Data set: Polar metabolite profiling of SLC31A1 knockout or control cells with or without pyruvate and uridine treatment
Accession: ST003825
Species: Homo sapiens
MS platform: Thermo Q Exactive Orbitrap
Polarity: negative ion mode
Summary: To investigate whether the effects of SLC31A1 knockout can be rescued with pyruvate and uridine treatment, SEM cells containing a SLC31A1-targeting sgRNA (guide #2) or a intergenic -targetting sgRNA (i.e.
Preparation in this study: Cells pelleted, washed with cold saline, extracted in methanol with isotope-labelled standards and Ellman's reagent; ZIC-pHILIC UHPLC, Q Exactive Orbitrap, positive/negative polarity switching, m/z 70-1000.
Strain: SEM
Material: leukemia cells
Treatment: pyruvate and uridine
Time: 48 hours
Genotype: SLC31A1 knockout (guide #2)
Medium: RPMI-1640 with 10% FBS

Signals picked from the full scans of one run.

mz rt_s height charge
659.094 783 1.3e5 1
293.052 783 1.2e5 -
467.069 783 7.7e4 -
365.037 784 1.2e5 1
140.983 784 1.5e5 -
370.956 784 9.2e4 -
292.978 786 1.3e5 -
72.993 786 1.0e5 -
367.052 787 2.4e5 1
153.991 790 7.9e4 -
343.031 792 1.0e5 -
319.031 794 4.6e5 1
265.020 794 7.9e4 -
373.042 795 2.4e5 -
153.990 795 7.2e4 -
419.047 796 4.2e5 1
487.073 796 9.3e4 -
345.059 797 1.3e5 1
172.062 798 8.4e4 -
424.036 798 8.4e4 1
240.052 800 5.6e5 1
112.988 800 3.1e5 -
533.078 800 1.0e5 -
663.116 801 1.0e5 1
284.041 801 7.2e4 -
342.045 801 4.8e5 1
110.025 801 3.9e5 -
159.528 801 2.4e5 -
216.051 801 2.4e5 -
146.046 801 1.1e5 -
364.027 801 1.0e5 -
286.020 801 8.3e4 -
289.020 802 3.1e5 1
275.041 803 1.3e6 1
197.009 803 2.5e5 -
355.052 803 1.1e5 -
479.068 804 1.7e5 -
128.035 806 1.2e6 -
437.058 806 1.8e5 1
227.020 807 1.9e5 -
331.031 807 3.5e5 1
435.079 807 2.1e5 1
433.063 807 1.8e5 -
154.004 807 8.8e4 -
96.970 809 6.0e5 -
273.025 811 2.0e5 1
112.988 812 3.5e5 -
259.010 816 1.6e5 -
349.031 817 8.6e4 -
153.113 817 7.5e4 -
393.031 820 1.1e5 1
285.025 823 1.7e5 1
359.063 826 1.1e5 -
271.010 828 1.6e5 1
442.932 828 1.0e5 -
96.970 831 5.2e5 -
169.014 834 1.8e5 -
541.068 834 1.4e5 1
275.041 835 5.8e5 -
112.988 840 2.1e5 -
170.010 843 1.9e5 -
254.982 843 1.3e5 -
154.003 843 7.1e4 -
116.929 845 2.6e5 -
235.079 846 8.0e4 -
131.083 846 7.7e5 -
214.000 846 5.5e5 1
195.087 846 3.1e5 -
156.078 846 8.0e4 -
178.060 848 1.4e5 -
369.199 848 1.2e5 -
183.113 849 6.5e5 -
138.094 849 1.5e5 -
445.063 849 8.2e4 -
128.035 851 1.1e6 -
519.049 857 7.2e4 1
194.906 862 2.0e5 -
417.068 863 1.3e5 1
112.988 865 1.7e5 -
507.063 869 1.0e5 -
384.004 872 8.7e4 1
373.042 872 7.3e4 -
254.982 874 7.3e4 -
213.982 876 4.7e5 -
413.959 877 1.4e5 -
145.014 879 8.8e5 -
432.943 879 1.0e5 1
322.981 880 1.3e5 1
168.984 880 1.3e5 -
167.976 880 1.1e5 -
410.932 880 7.6e4 -
410.989 880 7.3e4 -
366.971 882 1.5e5 -
212.973 882 1.0e5 -
444.948 882 9.1e4 1
378.989 883 1.8e5 1
76.970 883 3.4e5 -
112.988 883 1.5e5 -
128.035 886 1.2e6 -
145.014 886 9.9e5 -
275.041 886 1.2e5 1
238.892 888 8.8e4 -
258.921 896 1.7e5 -
145.014 897 8.9e5 -
503.049 900 8.5e4 -
382.966 903 1.1e5 1
228.999 903 9.9e4 1
141.002 905 1.7e5 -
335.008 905 1.3e5 -
365.994 905 8.4e4 -
127.004 908 5.0e5 -
145.014 910 1.0e6 -
479.068 910 1.0e5 -
166.055 911 9.7e4 -
129.019 917 1.3e6 -
128.035 917 1.1e6 -
112.988 917 1.8e5 -
112.988 924 1.3e5 -
198.955 927 1.1e5 -
363.978 929 3.1e5 -
112.988 930 1.5e5 -
406.903 931 1.4e5 -
129.019 938 1.3e6 -
88.004 938 3.8e5 -
381.988 947 1.8e5 -
127.004 952 4.9e5 -
257.982 956 3.0e5 -
259.985 956 7.8e4 -
88.004 958 3.8e5 -
110.025 959 2.9e5 -
533.059 959 8.6e4 -
425.971 961 1.1e5 1
128.035 964 1.2e6 -
129.019 965 1.2e6 -
145.014 965 1.2e6 -
306.986 965 9.2e5 1
80.965 965 7.1e5 -
257.981 965 7.0e5 -
110.025 965 2.8e5 -
364.992 965 2.8e5 1
259.984 965 1.2e5 -
138.986 965 1.1e5 -
127.004 967 4.8e5 -
257.982 970 9.1e4 -
88.004 978 3.7e5 -
172.958 979 6.9e5 -
357.011 982 7.6e4 -
127.004 983 4.6e5 -
110.025 983 3.3e5 -
145.014 984 7.2e5 -
88.004 986 3.9e5 -
129.019 989 1.2e6 -
80.965 989 6.4e5 -
119.035 989 1.1e5 -
128.035 990 1.1e6 -
250.948 992 1.6e5 -
173.958 992 7.4e4 -
257.982 993 1.4e5 -
364.992 993 1.3e5 -
88.004 997 3.7e5 -
110.025 997 3.2e5 -
328.926 997 2.1e5 -
119.035 1000 1.1e5 -
172.958 1009 6.5e5 -
154.948 1009 2.9e5 -
129.019 1011 1.2e6 -
105.019 1011 7.2e5 -
96.970 1011 3.7e5 -
232.925 1017 1.1e5 -
314.886 1020 9.1e4 -
172.971 1025 1.1e5 -
129.019 1031 1.1e6 -
365.993 1032 2.2e5 -
145.014 1035 6.6e5 -
119.035 1035 9.8e4 -
254.919 1038 9.5e4 -
154.960 1042 1.1e5 -
204.914 1043 8.4e4 -
129.019 1045 1.1e6 -
99.009 1045 4.6e5 -
180.958 1048 9.7e4 -
310.878 1048 8.4e4 -
246.930 1051 9.4e4 -
244.906 1051 9.3e4 -
94.993 1051 2.6e5 -
350.871 1051 8.3e4 -
129.019 1056 1.1e6 -
80.965 1057 6.9e5 -
119.035 1057 1.1e5 -
80.012 1059 1.5e6 -
116.035 1059 1.3e5 -
177.041 1059 8.3e4 -
140.978 1060 6.1e5 -
944.029 1060 1.3e5 -
162.952 1062 2.2e5 -
122.963 1063 1.5e5 -
789.743 1063 1.2e5 -
979.348 1063 9.8e4 -
222.916 1063 8.6e4 -
418.867 1063 7.1e4 -
277.145 1065 9.5e4 -
228.014 1065 8.5e4 -
698.276 1065 7.2e4 -
162.966 1066 4.7e5 -
109.041 1066 3.0e5 -
122.972 1066 2.2e5 -
163.016 1066 2.0e5 -
188.948 1066 1.6e5 -
162.903 1066 1.5e5 -
140.934 1066 1.5e5 -
838.399 1066 1.3e5 -
895.708 1066 1.2e5 -
873.718 1066 1.1e5 -
228.836 1066 1.1e5 -
310.878 1066 8.7e4 -
76.200 1066 7.7e4 -
394.853 1067 9.1e4 -
286.891 1068 5.2e5 -
246.898 1068 4.7e5 -
182.923 1068 2.2e5 -
248.895 1068 2.1e5 -
306.922 1068 1.6e5 -
684.114 1068 1.4e5 -
812.749 1068 1.3e5 -
285.990 1069 7.1e4 -
315.402 1069 2.7e5 -
220.919 1069 2.7e5 -
760.761 1069 2.3e5 -
271.946 1069 1.5e5 -
364.879 1069 1.3e5 -
112.988 1069 1.3e5 -
310.954 1069 1.1e5 -
74.962 1069 1.0e5 -
667.285 1069 8.9e4 -
103.412 1069 8.5e4 -
82.975 1070 8.8e5 -
838.063 1070 6.9e5 -
180.926 1070 5.6e5 -
352.863 1070 4.3e5 -
845.230 1070 2.7e5 -
335.398 1070 2.2e5 -
82.973 1070 2.0e5 -
288.888 1070 1.9e5 -
698.277 1070 1.9e5 -
860.388 1070 1.5e5 -
440.829 1070 1.3e5 -
73.978 1070 1.2e5 -
101.989 1070 1.2e5 -
70.313 1070 1.1e5 -
76.200 1070 1.1e5 -
600.818 1070 1.1e5 -
334.737 1070 1.0e5 -
526.829 1072 6.4e5 -
253.927 1072 1.3e6 1
124.002 1072 5.6e5 -
895.373 1072 3.5e5 -
134.973 1072 3.4e5 -
400.841 1072 3.3e5 -
392.856 1072 2.9e5 -
560.819 1072 2.8e5 -
225.969 1072 2.5e5 -
122.963 1072 2.3e5 -
100.002 1072 1.7e5 -
297.915 1072 1.5e5 -
294.918 1072 1.5e5 -
200.958 1072 1.2e5 -
122.931 1072 1.2e5 -
527.331 1072 1.2e5 -
574.822 1072 1.1e5 -
82.087 1072 1.1e5 -
72.535 1072 1.0e5 -
386.882 1072 1.0e5 -
648.121 1072 1.0e5 -
403.878 1072 1.0e5 -
460.826 1072 9.7e4 -
641.779 1072 9.0e4 -
350.871 1072 7.6e4 -
362.892 1073 4.8e5 -
228.956 1073 1.8e5 -
228.913 1073 1.6e5 -
294.939 1073 1.5e5 -
908.712 1073 1.2e6 -
877.714 1073 1.0e6 -
164.964 1073 9.4e5 -
272.922 1073 8.7e5 -
802.743 1073 7.7e5 -
754.088 1073 6.9e5 -
970.690 1073 5.1e5 -
772.250 1073 5.0e5 -
732.095 1073 4.7e5 -
726.780 1073 2.7e5 -
163.015 1073 2.4e5 -
944.028 1073 2.0e5 -
628.831 1073 1.9e5 -
103.413 1073 1.7e5 -
102.990 1073 1.2e5 -
417.903 1073 1.2e5 -
555.827 1073 1.1e5 -
480.853 1074 9.9e5 -
442.865 1074 5.7e5 -
653.798 1074 3.7e5 -
673.800 1074 2.4e5 -
449.862 1074 2.3e5 -
489.853 1074 2.1e5 -
228.909 1074 2.0e5 -
228.951 1074 1.6e5 -
684.112 1074 1.0e5 -
268.974 1074 8.3e4 -
844.729 1075 1.5e6 -
453.850 1075 1.3e6 1
230.936 1075 1.1e6 -
683.444 1075 7.3e5 -
860.053 1075 6.9e5 -
190.955 1075 6.8e5 -
484.850 1075 6.7e5 -
983.679 1075 6.4e5 -
719.266 1075 5.8e5 2
686.281 1075 5.3e5 -
190.944 1075 4.6e5 -
792.246 1075 4.6e5 2
505.848 1075 3.8e5 -
124.972 1075 3.7e5 -
156.955 1075 3.6e5 -
620.816 1075 2.2e5 -
211.953 1075 1.9e5 -
683.779 1075 1.8e5 -
377.910 1075 1.8e5 -
587.853 1075 1.5e5 -
387.879 1075 1.5e5 -
91.638 1075 1.3e5 -
372.894 1075 1.2e5 -
419.867 1075 1.2e5 -
383.889 1075 1.1e5 -
483.874 1075 1.1e5 -
614.304 1075 1.0e5 -
579.812 1076 1.5e6 1
633.297 1076 5.4e5 2
560.318 1076 4.6e5 -
654.791 1076 4.4e5 -
588.837 1076 4.0e5 -
567.832 1076 2.4e5 -
294.869 1076 1.8e5 -
294.932 1076 1.3e5 -
354.860 1076 1.2e5 -
498.819 1076 1.1e5 -
401.370 1076 1.4e6 1
96.988 1076 1.4e6 -
140.978 1076 1.4e6 -
758.759 1076 1.2e6 1
256.927 1076 8.2e5 -
864.724 1076 7.0e5 -
163.994 1076 6.6e5 -
522.863 1076 6.5e5 -
739.262 1076 5.4e5 -
767.419 1076 5.4e5 -
481.887 1076 4.0e5 -
402.884 1076 3.3e5 -
825.231 1076 3.3e5 -
91.639 1076 3.3e5 -
468.855 1076 2.9e5 -
99.006 1076 2.6e5 -
898.211 1076 2.5e5 -
458.827 1076 2.2e5 -
165.973 1076 2.0e5 -
388.888 1076 2.0e5 -
966.018 1076 1.8e5 -
812.747 1076 1.4e5 -
100.219 1076 1.1e5 -
335.931 1076 1.1e5 -
284.958 1076 9.9e4 -
286.974 1076 9.7e4 -
408.858 1076 9.4e4 -
697.110 1076 8.8e4 -
312.915 1077 1.1e6 -
508.836 1077 4.5e5 -
295.405 1077 3.9e5 -
334.939 1077 2.2e5 -
571.822 1077 1.4e5 -
184.968 1078 1.4e6 -
187.956 1078 1.3e6 -
399.885 1078 1.3e6 -
897.710 1078 1.2e6 -
482.871 1078 1.2e6 -
206.950 1078 1.1e6 -
227.948 1078 1.1e6 -
277.925 1078 1.1e6 -
441.864 1078 1.0e6 -
465.856 1078 7.7e5 1
950.693 1078 7.7e5 -
296.920 1078 5.8e5 -
614.804 1078 5.1e5 -
244.963 1078 4.8e5 -
237.932 1078 4.4e5 -
185.976 1078 4.0e5 -
243.979 1078 3.7e5 -
696.775 1078 3.6e5 -
334.917 1078 3.2e5 -
548.829 1078 3.2e5 -
754.423 1078 3.1e5 -
692.786 1078 3.0e5 -
